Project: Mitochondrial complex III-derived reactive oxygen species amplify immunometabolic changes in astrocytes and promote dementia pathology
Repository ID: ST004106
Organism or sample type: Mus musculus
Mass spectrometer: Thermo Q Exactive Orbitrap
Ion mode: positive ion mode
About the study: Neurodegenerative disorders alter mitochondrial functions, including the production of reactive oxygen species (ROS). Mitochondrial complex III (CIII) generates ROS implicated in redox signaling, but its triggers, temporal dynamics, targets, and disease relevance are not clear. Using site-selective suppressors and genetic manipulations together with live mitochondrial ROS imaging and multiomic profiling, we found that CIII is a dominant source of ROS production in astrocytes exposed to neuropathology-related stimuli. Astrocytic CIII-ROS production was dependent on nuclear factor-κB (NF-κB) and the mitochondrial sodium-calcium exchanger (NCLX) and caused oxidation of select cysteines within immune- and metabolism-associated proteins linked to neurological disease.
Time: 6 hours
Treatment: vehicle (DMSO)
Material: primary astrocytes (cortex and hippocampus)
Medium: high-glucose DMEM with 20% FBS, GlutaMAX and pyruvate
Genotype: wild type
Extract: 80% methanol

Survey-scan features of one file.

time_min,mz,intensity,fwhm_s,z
11.42,541.160,7.4e4,8,-
11.42,169.133,7.2e4,48,-
11.42,475.151,6.2e4,6,-
11.42,373.321,5.3e4,8,-
11.42,178.109,4.7e4,37,-
11.44,252.082,3.1e5,15,-
11.44,194.117,2.7e5,414,-
11.44,340.028,2.2e5,21,-
11.44,344.085,2.0e5,12,-
11.44,275.171,1.7e5,15,-
11.44,175.082,1.6e5,14,-
11.44,131.047,1.1e5,11,-
11.44,578.159,9.0e4,7,-
11.44,142.050,8.6e4,6,-
11.44,303.177,8.3e4,14,-
11.44,513.123,7.9e4,8,-
11.44,167.055,7.6e4,7,-
11.46,339.064,3.8e5,18,-
11.46,131.034,3.2e5,13,-
11.46,230.051,2.4e5,15,-
11.46,418.130,2.3e5,8,1
11.46,352.054,2.0e5,17,-
11.46,287.063,1.7e5,11,-
11.46,617.140,1.4e5,13,-
11.46,323.181,1.3e5,17,-
11.46,353.095,1.2e5,15,-
11.46,500.148,1.1e5,8,-
11.46,289.161,1.1e5,13,-
11.46,274.103,8.0e4,23,-
11.46,85.028,7.9e4,11,-
11.46,259.190,6.9e4,23,-
11.46,128.107,6.5e4,371,-
11.46,486.104,6.3e4,7,-
11.48,282.118,4.7e5,13,1
11.48,595.158,2.2e5,11,-
11.48,170.096,1.8e5,417,-
11.48,734.568,1.8e5,31,-
11.48,464.135,1.6e5,8,1
11.48,211.056,1.3e5,17,-
11.48,499.095,1.2e5,13,-
